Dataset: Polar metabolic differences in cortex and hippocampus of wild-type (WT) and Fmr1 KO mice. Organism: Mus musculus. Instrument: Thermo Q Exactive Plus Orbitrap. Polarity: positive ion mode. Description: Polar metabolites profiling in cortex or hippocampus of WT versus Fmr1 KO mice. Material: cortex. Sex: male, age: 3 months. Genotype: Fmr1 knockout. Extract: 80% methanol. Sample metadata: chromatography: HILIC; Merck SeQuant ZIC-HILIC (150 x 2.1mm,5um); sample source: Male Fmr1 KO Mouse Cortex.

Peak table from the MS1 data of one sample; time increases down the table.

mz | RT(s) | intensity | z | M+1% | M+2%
105.954 | 4 | 2.3e5 | - | - | -
371.081 | 4 | 6.9e4 | - | - | -
103.956 | 6 | 5.6e5 | - | - | -
183.186 | 6 | 3.1e5 | - | - | -
278.038 | 6 | 2.9e5 | - | - | -
156.158 | 6 | 2.7e5 | - | - | -
131.064 | 6 | 2.0e5 | - | - | -
224.914 | 6 | 2.0e5 | - | - | -
226.913 | 6 | 1.7e5 | - | - | -
280.036 | 6 | 1.6e5 | - | - | -
423.130 | 6 | 1.5e5 | - | - | -
236.028 | 6 | 1.5e5 | - | - | -
290.074 | 6 | 1.4e5 | - | - | -
411.094 | 6 | 1.3e5 | - | - | -
369.084 | 6 | 1.2e5 | - | - | -
274.097 | 6 | 1.2e5 | - | - | -
158.083 | 6 | 1.2e5 | - | - | -
153.139 | 6 | 1.1e5 | - | - | -
141.139 | 6 | 7.7e4 | - | - | -
425.128 | 6 | 6.6e4 | - | - | -
165.048 | 6 | 4.9e4 | - | - | -
231.149 | 6 | 4.2e4 | - | - | -
87.100 | 7 | 5.1e4 | - | - | -
191.085 | 9 | 3.8e5 | - | - | -
149.074 | 9 | 3.0e5 | - | - | -
158.117 | 9 | 4.1e4 | - | - | -
158.090 | 9 | 3.6e4 | - | - | -
134.097 | 9 | 3.1e4 | - | - | -
256.169 | 12 | 4.5e4 | - | - | -
240.170 | 12 | 3.0e4 | - | - | -
208.133 | 12 | 2.8e4 | - | - | -
206.025 | 13 | 1.1e5 | - | - | -
317.115 | 13 | 3.4e4 | - | - | -
195.113 | 13 | 2.9e4 | - | - | -
203.107 | 13 | 2.6e4 | - | - | -
179.118 | 13 | 2.6e4 | - | - | -
664.455 | 13 | 2.4e4 | - | - | -
232.040 | 15 | 4.1e4 | - | - | -
170.154 | 15 | 2.7e4 | - | - | -
138.066 | 16 | 3.3e4 | - | - | -
226.216 | 16 | 3.1e4 | - | - | -
182.081 | 16 | 3.1e4 | - | - | -
232.083 | 16 | 2.7e4 | - | - | -
134.118 | 16 | 2.2e4 | - | - | -
184.133 | 18 | 2.6e4 | - | - | -
295.227 | 21 | 2.7e4 | - | - | -
203.184 | 21 | 2.3e4 | - | - | -
200.128 | 22 | 2.5e4 | - | - | -
128.082 | 25 | 3.8e4 | - | - | -
138.103 | 25 | 3.7e4 | - | - | -
160.097 | 25 | 3.2e4 | - | - | -
106.065 | 25 | 2.8e4 | - | - | -
161.132 | 25 | 2.5e4 | - | - | -
121.101 | 25 | 2.5e4 | - | - | -
203.121 | 26 | 7.9e4 | - | - | -
201.139 | 26 | 4.3e4 | - | - | -
160.170 | 26 | 3.7e4 | - | - | -
93.041 | 26 | 3.6e4 | - | - | -
165.048 | 26 | 3.4e4 | - | - | -
130.065 | 26 | 3.3e4 | - | - | -
87.100 | 26 | 3.0e4 | - | - | -
92.058 | 26 | 2.8e4 | - | - | -
168.102 | 26 | 2.8e4 | - | - | -
283.175 | 26 | 2.7e4 | - | - | -
148.087 | 26 | 2.6e4 | - | - | -
141.066 | 26 | 2.4e4 | - | - | -
154.097 | 26 | 2.3e4 | - | - | -
225.123 | 28 | 2.6e4 | - | - | -
125.096 | 28 | 2.4e4 | - | - | -
158.083 | 29 | 9.3e4 | - | - | -
171.157 | 29 | 5.6e4 | - | - | -
90.018 | 29 | 2.5e4 | - | - | -
235.206 | 31 | 2.4e4 | - | - | -
252.048 | 31 | 2.2e4 | - | - | -
105.954 | 32 | 3.8e5 | - | - | -
145.986 | 32 | 3.6e5 | - | - | -
226.913 | 32 | 2.5e5 | - | - | -
224.914 | 32 | 2.5e5 | - | - | -
147.984 | 32 | 1.2e5 | - | - | -
121.966 | 32 | 1.1e5 | - | - | -
382.041 | 32 | 1.1e5 | - | - | -
274.097 | 32 | 1.0e5 | - | - | -
291.253 | 32 | 3.4e4 | - | - | -
87.064 | 32 | 3.0e4 | - | - | -
183.070 | 32 | 2.6e4 | - | - | -
120.091 | 32 | 2.4e4 | - | - | -
167.093 | 32 | 2.4e4 | - | - | -
217.107 | 34 | 5.1e4 | - | - | -
164.136 | 34 | 2.9e4 | - | - | -
242.158 | 34 | 2.6e4 | - | - | -
610.183 | 34 | 2.5e4 | - | - | -
330.073 | 34 | 2.3e4 | - | - | -
143.040 | 35 | 2.1e4 | - | - | -
177.127 | 37 | 2.7e4 | - | - | -
96.081 | 37 | 2.6e4 | - | - | -
664.456 | 37 | 2.6e4 | - | - | -
142.159 | 37 | 2.5e4 | - | - | -
201.204 | 37 | 2.4e4 | - | - | -
148.112 | 37 | 2.3e4 | - | - | -
92.037 | 38 | 4.6e5 | - | - | -
